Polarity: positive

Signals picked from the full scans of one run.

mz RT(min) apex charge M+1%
149.023 8.59 1.6e4 - -
429.241 8.59 9.5e3 1 28
413.473 8.59 3.1e4 1 8
429.237 8.59 9.5e3 1 28
121.028 8.59 4.5e3 - -
280.095 8.60 4.4e3 - -
248.055 8.63 4.7e3 - -
401.337 8.64 6.8e3 1 34
236.073 8.64 6.4e3 - -
220.026 8.65 6.8e3 1 16
247.167 8.65 4.8e3 - -
550.628 8.66 8.0e3 1 45
481.283 8.66 5.9e3 - -
234.040 8.66 2.3e4 1 15
459.298 8.66 1.0e4 1 28
247.163 8.66 4.4e3 - -
403.238 8.67 4.7e3 1 32
504.358 8.67 4.6e3 1 36
780.553 8.68 6.9e3 - -
236.070 8.71 5.8e3 - -
786.595 8.71 6.4e3 1 38
761.589 8.72 4.8e3 - -
321.316 8.75 7.5e3 1 23
732.551 8.77 7.0e3 - -
220.023 8.77 6.1e3 - -
261.130 8.80 9.7e3 - -
419.314 8.86 4.3e3 - -
441.297 8.87 8.3e3 1 28
560.500 8.87 1.4e4 - -
220.023 8.87 5.9e3 - -
520.508 8.88 2.2e4 1 33
236.073 8.88 4.6e3 - -
561.505 8.89 4.9e3 1 24
137.107 8.89 4.4e3 - -
229.142 8.91 7.7e3 - -
220.026 8.93 5.5e3 - -
284.294 9.00 1.4e4 - -
312.327 9.00 8.6e3 - -
393.210 9.00 7.0e3 - -
280.096 9.00 6.2e3 - -
310.309 9.00 5.3e3 - -
758.566 9.01 2.2e4 - -
220.023 9.01 5.7e3 - -
359.237 9.01 4.9e3 - -
149.931 9.03 2.0e4 1 3
220.026 9.05 5.2e3 - -
781.551 9.08 4.8e3 - -
220.023 9.10 5.5e3 - -
759.570 9.16 8.4e3 - -
732.551 9.18 5.1e3 1 49
780.547 9.19 1.1e4 - -
488.353 9.19 4.5e3 - -
147.931 9.22 2.1e4 - -
784.574 9.22 6.7e3 - -
220.023 9.29 5.3e3 1 17
236.073 9.32 4.4e3 - -
220.023 9.37 5.5e3 - -
236.070 9.37 4.3e3 - -
759.570 9.39 5.3e3 - -
229.142 9.42 7.6e3 - -
429.370 9.45 9.4e3 - -
229.142 9.48 8.4e3 - -
332.334 9.50 1.6e4 - -
338.343 9.50 1.2e4 1 22
312.330 9.50 1.0e4 - -
140.999 9.50 9.7e3 - -
316.933 9.50 8.6e3 - -
310.309 9.50 7.5e3 - -
382.312 9.50 5.5e3 - -
167.991 9.50 4.8e3 - -
136.019 9.51 5.4e3 - -
488.357 9.52 5.2e3 1 35
123.092 9.52 1.5e4 - -
359.240 9.52 5.3e3 1 22
784.580 9.53 4.3e3 - -
229.139 9.53 9.1e3 - -
531.407 9.54 3.7e4 - -
569.383 9.54 6.9e3 1 36
220.026 9.59 5.2e3 1 16
229.142 9.59 8.2e3 - -
236.073 9.60 4.7e3 - -
359.243 9.62 4.5e3 - -
532.382 9.66 6.1e3 - -
236.070 9.66 4.8e3 - -
220.026 9.70 5.2e3 - -
236.070 9.79 5.0e3 - -
236.073 9.80 4.7e3 - -
532.382 9.81 6.0e3 - -
136.019 9.81 4.9e3 - -
532.387 9.82 5.6e3 - -
229.139 9.87 8.5e3 - -
220.023 9.89 5.3e3 - -
413.264 9.90 4.3e3 1 28
229.139 9.95 8.8e3 - -
216.920 10.00 2.4e4 - -
332.334 10.00 1.7e4 - -
141.000 10.00 1.3e4 - -
312.330 10.00 1.1e4 - -
532.388 10.03 6.7e3 - -
220.023 10.04 5.4e3 - -
532.382 10.08 6.7e3 1 32
581.363 10.13 5.9e3 - -
220.026 10.13 4.9e3 - -
492.477 10.14 5.8e3 1 37
558.484 10.15 2.0e4 1 31
518.491 10.15 1.1e4 1 36
166.108 10.15 7.7e3 - -
532.473 10.15 7.0e3 - -
137.107 10.18 5.2e3 - -
429.372 10.20 1.4e4 - -
430.377 10.21 1.1e4 1 24
488.358 10.21 4.9e3 - -
236.070 10.22 6.8e3 1 14
220.026 10.22 5.9e3 - -
361.233 10.22 5.6e3 - -
229.139 10.23 1.0e4 - -
413.262 10.25 4.4e3 - -
220.026 10.43 5.1e3 - -
229.139 10.47 7.3e3 - -
338.345 10.50 1.2e4 - -
312.327 10.50 1.1e4 - -
141.000 10.50 9.5e3 - -
370.356 10.50 7.6e3 - -
212.073 10.50 6.5e3 - -
316.930 10.50 6.2e3 - -
280.094 10.50 5.9e3 - -
167.992 10.50 5.5e3 - -
310.311 10.50 5.4e3 - -
111.091 10.51 2.0e4 - -
138.102 10.51 1.2e4 - -
150.102 10.51 8.2e3 - -
109.075 10.51 7.9e3 - -
124.200 10.52 2.0e4 - -
97.076 10.52 1.1e4 - -
149.082 10.54 5.5e3 - -
102.128 10.56 3.0e4 1 7
185.114 10.56 1.1e4 - -
279.092 10.56 1.1e4 - -
326.875 10.57 6.9e3 - -
301.075 10.57 8.0e3 1 20
425.215 10.57 6.1e3 1 25
488.358 10.57 5.2e3 - -
338.338 10.57 4.4e3 - -
337.104 10.57 4.4e3 - -
147.103 10.58 3.8e4 - -
106.059 10.58 2.9e4 - -
361.235 10.58 2.3e4 1 19
145.263 10.58 1.5e4 - -
229.139 10.58 1.5e4 - -
149.931 10.58 1.4e4 - -
121.966 10.58 1.2e4 - -
441.297 10.58 5.6e3 - -
62.930 10.58 4.6e3 - -
158.963 10.58 3.5e4 - -
118.122 10.58 3.1e4 - -
669.417 10.58 2.6e4 1 31
217.104 10.58 2.1e4 - -
359.239 10.58 2.0e4 1 17
166.106 10.58 1.8e4 - -
713.444 10.58 1.2e4 - -
189.113 10.58 9.0e3 - -
447.903 10.58 7.1e3 - -
254.141 10.58 6.2e3 - -
204.125 10.58 6.2e3 - -
463.219 10.58 6.0e3 - -
177.114 10.58 5.6e3 - -
191.127 10.58 5.2e3 - -
207.125 10.58 5.0e3 - -
100.111 10.58 4.4e3 - -
148.087 10.59 1.6e4 - -
576.414 10.59 1.1e4 - -
532.383 10.59 1.0e4 1 27
620.438 10.59 8.5e3 1 36
206.137 10.59 6.9e3 - -
162.102 10.59 6.6e3 - -
610.183 10.59 5.1e3 1 51
741.531 10.59 2.7e4 - -
872.540 10.59 1.8e4 - -
901.571 10.59 1.7e4 - -
723.488 10.59 1.3e4 - -
309.089 10.59 1.2e4 - -
291.889 10.59 8.4e3 - -
370.248 10.59 5.6e3 - -
213.112 10.59 4.5e3 - -
828.549 10.60 2.8e4 - -
721.479 10.60 2.1e4 1 36
437.238 10.60 1.9e4 - -
858.590 10.60 1.9e4 - -
793.556 10.60 1.5e4 - -
856.574 10.60 1.4e4 - -
900.561 10.60 1.1e4 - -
810.887 10.60 9.8e3 - -
344.300 10.60 9.0e3 - -
859.609 10.60 8.3e3 - -
854.562 10.60 6.2e3 - -
778.546 10.60 3.7e4 - -
842.521 10.60 3.5e4 1 47
792.564 10.60 3.4e4 - -
764.545 10.60 3.3e4 1 43
795.600 10.60 3.2e4 - -
